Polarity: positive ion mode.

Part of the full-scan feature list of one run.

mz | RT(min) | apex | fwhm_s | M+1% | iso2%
158.005 | 3.24 | 1.6e1 | 5 | - | -
177.051 | 3.25 | 1.4e1 | 3 | - | -
186.959 | 3.26 | 2.4e1 | 3 | - | -
114.072 | 3.26 | 1.0e1 | 3 | - | -
112.012 | 3.27 | 1.1e1 | 3 | - | -
158.002 | 3.28 | 1.7e1 | 6 | - | -
494.168 | 3.29 | 2.5e1 | 3 | - | -
359.226 | 3.30 | 5.9e1 | 3 | - | -
509.205 | 3.30 | 9.8e0 | 4 | - | -
170.059 | 3.31 | 1.4e1 | 2 | - | -
339.097 | 3.32 | 1.0e1 | 4 | - | -
169.041 | 3.33 | 9.1e0 | 3 | - | -
156.970 | 3.34 | 1.2e1 | 5 | - | -
130.009 | 3.34 | 1.1e1 | 4 | - | -
130.966 | 3.36 | 4.5e1 | 23 | 7 | -
128.950 | 3.37 | 4.2e1 | 9 | - | -
111.019 | 3.37 | 2.7e1 | 7 | - | -
145.081 | 3.37 | 1.2e1 | 4 | - | -
581.143 | 3.38 | 3.8e1 | 4 | - | -
145.088 | 3.38 | 1.5e1 | 5 | - | -
114.968 | 3.39 | 1.1e1 | 5 | - | -
141.961 | 3.41 | 3.4e1 | 3 | - | -
186.956 | 3.42 | 2.8e1 | 13 | - | -
743.201 | 3.42 | 1.0e1 | 5 | - | -
159.960 | 3.42 | 9.1e0 | 5 | - | -
147.045 | 3.45 | 2.0e1 | 5 | - | -
112.014 | 3.45 | 1.1e1 | 3 | - | -
145.927 | 3.47 | 1.1e1 | 6 | - | -
130.964 | 3.48 | 4.2e1 | 4 | - | -
112.958 | 3.48 | 1.6e1 | 7 | - | -
262.112 | 3.48 | 1.1e1 | 3 | - | -
611.154 | 3.51 | 4.4e1 | 3 | - | -
113.963 | 3.53 | 5.4e1 | 94 | - | -
127.074 | 3.55 | 2.9e1 | 3 | - | -
595.291 | 3.55 | 1.2e1 | 3 | - | -
458.113 | 3.55 | 1.0e1 | 3 | - | -
117.089 | 3.56 | 2.8e1 | 2 | - | -
163.097 | 3.56 | 1.9e1 | 4 | - | -
279.134 | 3.57 | 3.3e1 | 3 | - | -
112.962 | 3.57 | 1.3e1 | 4 | - | -
613.135 | 3.59 | 2.7e1 | 4 | - | -
111.021 | 3.60 | 3.1e1 | 8 | - | -
436.171 | 3.62 | 7.0e1 | 10 | - | -
141.958 | 3.63 | 3.4e1 | 23 | - | -
436.177 | 3.64 | 6.1e1 | 6 | - | -
145.925 | 3.64 | 1.0e1 | 6 | - | -
468.032 | 3.64 | 1.0e1 | 3 | - | -
111.016 | 3.64 | 2.5e1 | 5 | - | -
112.962 | 3.65 | 1.1e1 | 3 | - | -
130.964 | 3.67 | 4.2e1 | 11 | - | -
727.206 | 3.67 | 2.7e1 | 3 | - | -
147.046 | 3.69 | 1.5e1 | 3 | - | -
773.209 | 3.70 | 3.7e1 | 3 | - | -
100.506 | 3.70 | 9.1e0 | 3 | - | -
457.121 | 3.70 | 1.1e1 | 5 | - | -
438.181 | 3.73 | 1.4e1 | 6 | - | -
111.981 | 3.75 | 1.4e1 | 5 | - | -
112.014 | 3.75 | 1.8e1 | 4 | - | -
265.155 | 3.78 | 6.0e1 | 3 | - | -
600.114 | 3.79 | 2.5e1 | 4 | - | -
680.061 | 3.80 | 7.3e1 | 4 | - | -
1183.258 | 3.80 | 6.8e1 | 2 | - | -
1744.420 | 3.80 | 6.0e1 | 2 | - | -
597.136 | 3.81 | 6.9e1 | 6 | 38 | -
634.055 | 3.81 | 6.9e1 | 4 | - | -
681.073 | 3.81 | 5.5e1 | 4 | - | -
683.084 | 3.81 | 2.7e1 | 3 | - | -
675.076 | 3.81 | 1.9e1 | 7 | - | -
607.083 | 3.81 | 1.2e1 | 2 | - | -
620.103 | 3.81 | 9.7e0 | 4 | - | -
600.608 | 3.82 | 1.2e1 | 4 | - | -
177.054 | 3.83 | 1.4e1 | 5 | - | -
339.550 | 3.83 | 1.1e1 | 2 | - | -
113.964 | 3.84 | 4.0e1 | 9 | - | -
130.963 | 3.84 | 3.3e1 | 6 | - | -
111.017 | 3.85 | 3.1e1 | 5 | - | -
584.466 | 3.85 | 1.3e1 | 3 | - | -
128.952 | 3.86 | 4.5e1 | 15 | - | -
473.239 | 3.86 | 1.5e1 | 4 | - | -
580.129 | 3.86 | 7.2e1 | 3 | - | -
407.171 | 3.86 | 3.4e1 | 4 | - | -
637.118 | 3.86 | 1.1e1 | 4 | - | -
600.096 | 3.86 | 9.1e0 | 4 | - | -
349.147 | 3.90 | 9.1e0 | 4 | - | -
463.175 | 3.91 | 3.1e1 | 3 | - | -
158.000 | 3.91 | 2.0e1 | 5 | - | -
723.086 | 3.92 | 2.5e1 | 4 | - | -
325.050 | 3.92 | 1.1e1 | 3 | - | -
627.149 | 3.93 | 5.1e1 | 3 | - | -
649.109 | 3.93 | 3.2e1 | 4 | - | -
617.181 | 3.93 | 1.1e1 | 4 | - | -
516.143 | 3.94 | 1.5e1 | 4 | - | -
788.214 | 3.95 | 2.3e1 | 3 | - | -
112.960 | 3.95 | 1.2e1 | 7 | - | -
153.125 | 3.96 | 1.1e1 | 4 | - | -
758.217 | 3.97 | 1.6e1 | 4 | - | -
291.167 | 3.98 | 6.1e1 | 3 | - | -
115.969 | 3.98 | 1.5e1 | 5 | - | -
111.981 | 3.98 | 1.0e1 | 5 | - | -
583.163 | 3.99 | 1.4e1 | 3 | - | -
595.160 | 4.00 | 4.1e1 | 3 | - | -
114.970 | 4.00 | 1.5e1 | 4 | - | -
110.014 | 4.00 | 1.3e1 | 4 | - | -
337.057 | 4.01 | 5.4e1 | 3 | - | -
113.964 | 4.01 | 4.9e1 | 5 | - | -
130.966 | 4.02 | 3.7e1 | 10 | - | -
100.507 | 4.02 | 1.1e1 | 4 | - | -
112.014 | 4.03 | 1.2e1 | 3 | - | -
272.111 | 4.04 | 2.8e1 | 4 | - | -
619.068 | 4.05 | 7.3e1 | 4 | - | -
592.104 | 4.06 | 7.2e1 | 4 | - | -
618.064 | 4.06 | 7.0e1 | 6 | - | -
1746.344 | 4.06 | 6.6e1 | 3 | 126 | -
416.228 | 4.06 | 3.3e1 | 2 | - | -
1167.236 | 4.06 | 2.5e1 | 3 | - | -
570.587 | 4.06 | 2.4e1 | 3 | - | -
310.034 | 4.06 | 1.8e1 | 6 | - | -
568.985 | 4.07 | 6.6e1 | 4 | - | -
708.063 | 4.07 | 1.9e1 | 5 | - | -
594.120 | 4.07 | 1.4e1 | 3 | - | -
1520.251 | 4.08 | 4.2e1 | 2 | - | -
603.111 | 4.08 | 3.7e1 | 5 | - | -
1295.199 | 4.08 | 5.7e1 | 3 | - | -
925.196 | 4.08 | 4.2e1 | 3 | - | -
596.172 | 4.08 | 1.2e1 | 4 | - | -
434.015 | 4.10 | 6.6e1 | 3 | 15 | -
581.156 | 4.10 | 2.8e1 | 4 | 46 | -
610.258 | 4.11 | 6.4e1 | 4 | - | -
151.038 | 4.12 | 6.1e1 | 3 | - | -
581.141 | 4.12 | 2.7e1 | 7 | - | -
592.255 | 4.12 | 2.3e1 | 7 | - | -
169.048 | 4.12 | 1.9e1 | 3 | - | -
548.024 | 4.13 | 2.0e1 | 3 | - | -
113.963 | 4.14 | 3.6e1 | 5 | - | -
111.016 | 4.14 | 2.1e1 | 6 | - | -
374.171 | 4.15 | 1.1e1 | 3 | - | -
130.964 | 4.16 | 3.6e1 | 4 | - | -
158.001 | 4.17 | 1.1e1 | 4 | - | -
293.060 | 4.17 | 9.1e0 | 2 | - | -
115.964 | 4.17 | 9.1e0 | 4 | - | -
181.048 | 4.19 | 7.0e1 | 5 | - | -
159.100 | 4.19 | 6.5e1 | 3 | - | -
375.127 | 4.19 | 3.9e1 | 4 | - | -
314.068 | 4.19 | 1.4e1 | 3 | - | -
113.965 | 4.20 | 4.4e1 | 5 | - | -
617.147 | 4.22 | 5.1e1 | 3 | - | -
112.958 | 4.22 | 1.1e1 | 4 | - | -
757.218 | 4.23 | 1.8e1 | 5 | - | -
237.192 | 4.26 | 3.5e1 | 3 | - | -
186.956 | 4.26 | 2.3e1 | 13 | - | -
111.979 | 4.26 | 1.7e1 | 5 | - | -
449.110 | 4.27 | 3.6e1 | 4 | - | -
633.113 | 4.28 | 3.4e1 | 6 | - | -
1244.233 | 4.29 | 6.7e1 | 3 | 50 | -
596.685 | 4.29 | 6.0e1 | 5 | - | -
650.077 | 4.29 | 5.0e1 | 3 | - | -
595.743 | 4.29 | 2.8e1 | 4 | - | -
601.554 | 4.29 | 1.6e1 | 3 | - | -
618.149 | 4.30 | 5.1e1 | 4 | - | -
651.080 | 4.30 | 4.9e1 | 3 | 42 | -
536.228 | 4.30 | 4.8e1 | 3 | - | -
694.075 | 4.30 | 1.6e1 | 3 | - | -
111.019 | 4.30 | 3.7e1 | 16 | - | -
918.380 | 4.30 | 1.8e1 | 3 | - | -
110.018 | 4.30 | 9.1e0 | 10 | - | -
113.965 | 4.32 | 5.6e1 | 12 | - | -
141.955 | 4.32 | 2.9e1 | 6 | - | -
279.169 | 4.32 | 2.3e1 | 3 | - | -
156.969 | 4.33 | 1.2e1 | 3 | - | -
111.981 | 4.34 | 1.5e1 | 6 | - | -
112.015 | 4.34 | 1.5e1 | 6 | - | -
834.223 | 4.34 | 9.1e0 | 2 | - | -
130.006 | 4.36 | 9.1e0 | 6 | - | -
130.967 | 4.37 | 4.5e1 | 31 | - | -
141.961 | 4.37 | 3.3e1 | 4 | - | -
337.054 | 4.38 | 3.9e1 | 3 | - | -
566.154 | 4.39 | 5.3e1 | 4 | - | -
395.095 | 4.39 | 5.2e1 | 3 | - | -
105.032 | 4.39 | 4.2e1 | 3 | - | -
518.204 | 4.39 | 3.7e1 | 4 | - | -
609.259 | 4.39 | 1.0e1 | 5 | - | -
756.189 | 4.40 | 4.7e1 | 2 | - | -
433.112 | 4.40 | 1.1e1 | 5 | - | -
665.082 | 4.41 | 2.5e1 | 4 | - | -
930.094 | 4.41 | 1.3e1 | 3 | - | -
1411.366 | 4.42 | 7.0e1 | 3 | 90 | -
809.167 | 4.42 | 5.6e1 | 5 | - | -
788.847 | 4.42 | 2.9e1 | 2 | - | -
1305.256 | 4.42 | 1.7e1 | 3 | - | -
1250.338 | 4.42 | 1.1e1 | 3 | - | -
1303.262 | 4.43 | 6.6e1 | 3 | - | -
840.112 | 4.43 | 6.2e1 | 3 | - | -
785.177 | 4.43 | 4.9e1 | 4 | - | -
802.178 | 4.43 | 4.3e1 | 4 | - | -
559.052 | 4.43 | 3.3e1 | 3 | - | -
340.044 | 4.43 | 2.2e1 | 2 | - | -
545.202 | 4.43 | 1.5e1 | 4 | - | -
341.043 | 4.43 | 9.1e0 | 4 | - | -
110.015 | 4.44 | 1.2e1 | 2 | - | -
653.137 | 4.44 | 1.0e1 | 6 | - | -
219.099 | 4.45 | 3.8e1 | 4 | - | -
117.936 | 4.46 | 1.1e1 | 6 | - | -
112.963 | 4.46 | 9.1e0 | 3 | - | -
579.160 | 4.47 | 3.8e1 | 4 | - | -
128.951 | 4.48 | 4.7e1 | 27 | - | -
111.018 | 4.48 | 3.5e1 | 21 | - | -
565.148 | 4.49 | 4.2e1 | 6 | - | -
737.411 | 4.49 | 3.1e1 | 4 | - | -
141.958 | 4.49 | 3.1e1 | 9 | - | -
581.158 | 4.49 | 1.4e1 | 4 | - | -
736.745 | 4.50 | 4.1e1 | 4 | - | -
186.952 | 4.51 | 3.6e1 | 9 | - | -
801.213 | 4.52 | 7.2e1 | 3 | - | -
536.219 | 4.52 | 3.2e1 | 3 | - | -
611.149 | 4.52 | 2.5e1 | 6 | - | -
577.158 | 4.52 | 1.5e1 | 5 | - | -
114.968 | 4.52 | 1.1e1 | 11 | - | -
127.036 | 4.52 | 9.1e0 | 4 | - | -
756.314 | 4.53 | 1.2e1 | 3 | - | -
158.002 | 4.55 | 1.7e1 | 16 | - | -
496.223 | 4.57 | 3.5e1 | 3 | - | -
594.146 | 4.57 | 1.5e1 | 4 | - | -
480.218 | 4.57 | 2.4e1 | 4 | - | -
111.981 | 4.60 | 2.0e1 | 6 | - | -
100.511 | 4.60 | 1.2e1 | 5 | - | -
378.080 | 4.62 | 1.5e1 | 4 | - | -
115.969 | 4.62 | 1.0e1 | 3 | - | -
611.156 | 4.63 | 3.1e1 | 3 | - | -
481.223 | 4.63 | 1.7e1 | 4 | - | -
163.130 | 4.64 | 3.2e1 | 4 | - | -
110.014 | 4.64 | 1.5e1 | 9 | - | -
670.145 | 4.65 | 6.1e1 | 3 | - | -
193.084 | 4.65 | 3.5e1 | 4 | - | -
521.195 | 4.65 | 2.4e1 | 4 | - | -
593.147 | 4.66 | 6.0e1 | 4 | - | -
595.158 | 4.66 | 5.7e1 | 3 | - | -
756.319 | 4.66 | 1.6e1 | 3 | - | -
358.135 | 4.67 | 5.2e1 | 3 | - | -
594.159 | 4.67 | 2.1e1 | 5 | - | -
159.962 | 4.68 | 9.1e0 | 6 | - | -
186.953 | 4.68 | 3.3e1 | 4 | - | -
156.964 | 4.68 | 9.1e0 | 4 | - | -
141.957 | 4.71 | 3.7e1 | 12 | - | -
557.155 | 4.72 | 2.1e1 | 3 | - | -
112.013 | 4.72 | 1.8e1 | 23 | - | -
128.951 | 4.73 | 5.2e1 | 19 | - | -
951.104 | 4.73 | 2.3e1 | 5 | - | -
544.045 | 4.74 | 5.5e1 | 3 | - | -
897.207 | 4.74 | 5.4e1 | 3 | - | -
171.993 | 4.74 | 1.4e1 | 4 | - | -
114.969 | 4.74 | 1.2e1 | 5 | - | -
102.016 | 4.74 | 1.1e1 | 4 | - | -
589.038 | 4.74 | 1.0e1 | 4 | - | -
578.162 | 4.75 | 1.2e1 | 6 | - | -
625.169 | 4.76 | 3.5e1 | 5 | - | -
511.107 | 4.77 | 1.4e1 | 3 | - | -
115.963 | 4.78 | 1.5e1 | 5 | - | -
169.976 | 4.80 | 1.3e1 | 5 | - | -
186.956 | 4.81 | 3.4e1 | 5 | - | -
111.975 | 4.83 | 1.4e1 | 4 | - | -
147.046 | 4.85 | 5.3e1 | 4 | - | -
141.955 | 4.85 | 3.3e1 | 11 | - | -
158.004 | 4.85 | 1.6e1 | 7 | - | -
1601.429 | 4.85 | 4.2e1 | 2 | - | -
813.178 | 4.85 | 3.3e1 | 4 | - | -
195.066 | 4.85 | 1.9e1 | 3 | - | -
420.074 | 4.85 | 1.7e1 | 4 | - | -
854.126 | 4.86 | 6.7e1 | 4 | - | -
1625.343 | 4.86 | 4.2e1 | 3 | - | -
812.666 | 4.86 | 3.9e1 | 4 | - | -
801.892 | 4.86 | 3.5e1 | 3 | - | -
815.181 | 4.86 | 3.0e1 | 4 | - | -
834.201 | 4.86 | 2.1e1 | 3 | - | -
839.170 | 4.86 | 1.9e1 | 4 | - | -
1595.322 | 4.87 | 3.7e1 | 4 | - | -
810.180 | 4.87 | 1.6e1 | 4 | - | -
339.088 | 4.87 | 9.1e0 | 6 | - | -
211.133 | 4.88 | 2.2e1 | 4 | - | -
1597.340 | 4.88 | 1.8e1 | 4 | - | -
824.634 | 4.88 | 1.4e1 | 4 | - | -
774.639 | 4.89 | 5.9e1 | 4 | - | -
798.157 | 4.89 | 3.7e1 | 3 | - | -
413.062 | 4.89 | 3.4e1 | 2 | - | -
624.273 | 4.89 | 3.3e1 | 3 | - | -
596.156 | 4.90 | 1.5e1 | 5 | - | -
625.159 | 4.92 | 3.1e1 | 4 | - | -
607.178 | 4.92 | 1.2e1 | 6 | - | -
463.118 | 4.93 | 3.6e1 | 3 | - | -
851.243 | 4.93 | 2.2e1 | 4 | - | -
677.193 | 4.95 | 4.1e1 | 3 | - | -
433.078 | 4.95 | 3.8e1 | 3 | - | -
186.957 | 4.96 | 3.6e1 | 11 | - | -
742.208 | 4.96 | 2.3e1 | 5 | - | -
143.953 | 4.96 | 9.1e0 | 4 | - | -
597.277 | 4.96 | 9.1e0 | 3 | - | -
182.190 | 4.98 | 5.5e1 | 3 | - | -
355.115 | 4.98 | 5.0e1 | 4 | - | -
577.159 | 4.98 | 4.0e1 | 5 | - | -
595.160 | 4.98 | 3.7e1 | 8 | - | -
741.188 | 4.98 | 2.5e1 | 4 | - | -
141.959 | 4.99 | 3.0e1 | 5 | - | -
130.965 | 5.00 | 5.9e1 | 19 | - | -
111.983 | 5.00 | 2.1e1 | 7 | - | -
757.190 | 5.00 | 1.0e1 | 3 | - | -
595.178 | 5.01 | 3.5e1 | 6 | - | -
534.221 | 5.01 | 1.7e1 | 4 | - | -
115.963 | 5.01 | 9.6e0 | 5 | - | -
207.094 | 5.02 | 2.2e1 | 2 | - | -
671.193 | 5.03 | 5.5e1 | 3 | - | -
638.175 | 5.03 | 4.4e1 | 4 | - | -
493.125 | 5.03 | 3.8e1 | 4 | - | -
157.999 | 5.03 | 1.9e1 | 8 | - | -
661.169 | 5.04 | 5.3e1 | 3 | - | -
331.082 | 5.04 | 3.0e1 | 4 | - | -
112.014 | 5.04 | 2.0e1 | 8 | - | -
624.258 | 5.04 | 1.7e1 | 4 | - | -
494.151 | 5.04 | 1.2e1 | 3 | - | -
701.174 | 5.05 | 5.5e1 | 6 | - | -
565.147 | 5.05 | 5.4e1 | 3 | - | -
569.307 | 5.05 | 3.7e1 | 5 | - | -
693.122 | 5.05 | 2.2e1 | 4 | - | -
595.246 | 5.05 | 1.7e1 | 5 | - | -
110.018 | 5.05 | 1.2e1 | 23 | - | -
141.962 | 5.06 | 3.3e1 | 3 | - | -
596.273 | 5.06 | 2.6e1 | 3 | - | -
708.069 | 5.07 | 1.6e1 | 5 | - | -
112.955 | 5.07 | 1.0e1 | 4 | - | -
141.957 | 5.10 | 3.7e1 | 10 | - | -
163.057 | 5.11 | 1.4e1 | 5 | - | -
141.961 | 5.12 | 3.9e1 | 4 | - | -
111.982 | 5.12 | 1.8e1 | 5 | - | -
552.243 | 5.14 | 3.7e1 | 5 | - | -
358.267 | 5.14 | 1.5e1 | 4 | - | -
186.957 | 5.15 | 3.5e1 | 6 | - | -
594.262 | 5.15 | 2.9e1 | 7 | - | -
169.982 | 5.15 | 1.8e1 | 3 | - | -
100.507 | 5.16 | 1.9e1 | 7 | - | -
110.015 | 5.16 | 1.3e1 | 5 | - | -
128.950 | 5.17 | 5.2e1 | 18 | - | -
112.011 | 5.17 | 1.8e1 | 6 | - | -
113.964 | 5.18 | 5.8e1 | 45 | - | -
799.151 | 5.18 | 2.5e1 | 3 | - | -
588.336 | 5.18 | 9.1e0 | 3 | - | -
130.964 | 5.19 | 4.6e1 | 13 | - | -
110.023 | 5.19 | 1.0e1 | 3 | - | -
520.179 | 5.20 | 1.1e1 | 4 | - | -
158.001 | 5.21 | 1.6e1 | 4 | - | -
169.977 | 5.21 | 1.0e1 | 5 | - | -
655.179 | 5.22 | 2.9e1 | 3 | - | -
186.954 | 5.22 | 2.8e1 | 4 | - | -
787.181 | 5.22 | 1.0e1 | 4 | - | -
112.959 | 5.23 | 1.8e1 | 4 | - | -
117.931 | 5.23 | 1.1e1 | 3 | - | -
741.215 | 5.26 | 1.2e1 | 5 | - | -
113.961 | 5.27 | 4.4e1 | 4 | - | -
891.172 | 5.27 | 2.5e1 | 3 | - | -
829.179 | 5.28 | 2.9e1 | 6 | - | -
149.025 | 5.29 | 1.8e1 | 4 | - | -
636.037 | 5.29 | 2.2e1 | 3 | - | -
772.208 | 5.29 | 1.0e1 | 4 | - | -
1007.236 | 5.30 | 6.8e1 | 2 | - | -
590.074 | 5.30 | 3.3e1 | 3 | 32 | -
330.077 | 5.30 | 2.8e1 | 3 | - | -
494.379 | 5.30 | 2.8e1 | 3 | - | -
1018.240 | 5.30 | 1.7e1 | 2 | - | -
522.239 | 5.31 | 6.3e1 | 4 | - | -
1041.173 | 5.31 | 3.4e1 | 2 | 56 | -
771.224 | 5.31 | 3.1e1 | 3 | - | -
1042.189 | 5.31 | 2.3e1 | 3 | - | -
441.168 | 5.31 | 1.7e1 | 3 | - | -
531.079 | 5.31 | 9.1e0 | 2 | - | -
758.205 | 5.32 | 3.3e1 | 4 | - | -
157.997 | 5.32 | 1.4e1 | 4 | - | -
469.043 | 5.34 | 1.8e1 | 4 | - | -
845.203 | 5.34 | 6.1e1 | 4 | - | -
141.959 | 5.34 | 3.8e1 | 19 | - | -
191.139 | 5.35 | 4.9e1 | 2 | - | -
133.098 | 5.35 | 3.4e1 | 2 | - | -
815.208 | 5.36 | 2.5e1 | 4 | - | -
267.066 | 5.36 | 1.7e1 | 4 | - | -
156.964 | 5.36 | 9.1e0 | 4 | - | -
307.076 | 5.37 | 1.1e1 | 3 | - | -
128.949 | 5.40 | 5.3e1 | 5 | - | -
520.226 | 5.40 | 5.6e1 | 9 | - | -
111.982 | 5.40 | 1.8e1 | 19 | - | -
115.965 | 5.40 | 1.7e1 | 13 | - | -
114.966 | 5.41 | 9.1e0 | 4 | - | -
112.015 | 5.42 | 2.1e1 | 9 | - | -
110.018 | 5.42 | 1.5e1 | 9 | - | -
156.974 | 5.43 | 1.2e1 | 10 | - | -
775.188 | 5.44 | 2.2e1 | 2 | 55 | -
762.214 | 5.45 | 1.1e1 | 6 | - | -
685.178 | 5.46 | 2.3e1 | 4 | - | -
154.988 | 5.47 | 1.3e1 | 4 | - | -
128.950 | 5.48 | 5.0e1 | 7 | - | -
660.192 | 5.48 | 2.5e1 | 4 | - | -
169.975 | 5.48 | 1.6e1 | 10 | - | -
100.507 | 5.48 | 1.5e1 | 10 | - | -
110.021 | 5.48 | 1.1e1 | 4 | - | -
744.206 | 5.50 | 4.9e1 | 4 | - | -
